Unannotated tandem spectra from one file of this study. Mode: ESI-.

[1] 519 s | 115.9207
m/e	I(rel)
115.9206	999
99.9258	35

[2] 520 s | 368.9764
m/e	I(rel)
368.9766	438
218.9862	219
168.9895	999
118.9926	100

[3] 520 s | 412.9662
m/e	I(rel)
392.9753	53
372.9909	77
368.9769	497
352.9843	89
311.7732	48
218.9859	221
202.9629	48
198.9099	46
168.9895	999
142.0554	43
118.9928	93

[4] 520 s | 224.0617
m/e	I(rel)
224.0618	999
96.9602	103

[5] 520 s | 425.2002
m/e	I(rel)
425.2008	999
407.3173	86
404.9765	15
384.9905	12
381.3377	49
364.9828	14
363.3286	24
348.9805	10
300.1351	9
299.3434	10
241.1817	13
96.9602	213
58.9636	10
52.9954	10

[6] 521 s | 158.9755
m/e	I(rel)
158.9756	76
115.9208	71
100.9335	999

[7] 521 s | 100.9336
m/e	I(rel)
100.9336	999
99.9259	14

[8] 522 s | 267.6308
m/e	I(rel)
236.0963	173
204.0540	44
188.1126	52
182.0155	47
170.0054	46
103.0330	46
74.0248	999
58.0698	41

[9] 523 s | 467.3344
m/e	I(rel)
467.3325	999
449.3633	208
446.9869	94
423.3786	95
423.3477	236
405.3364	204
365.7942	75
281.2123	151
256.2361	203
255.2330	108
226.9959	82
169.0865	80
98.1045	65

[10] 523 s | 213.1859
m/e	I(rel)
213.1861	999
180.8598	19

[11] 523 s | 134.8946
m/e	I(rel)
105.9605	256
80.9653	999
79.9574	127
64.0109	98

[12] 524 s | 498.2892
m/e	I(rel)
498.2894	999
55.3662	42
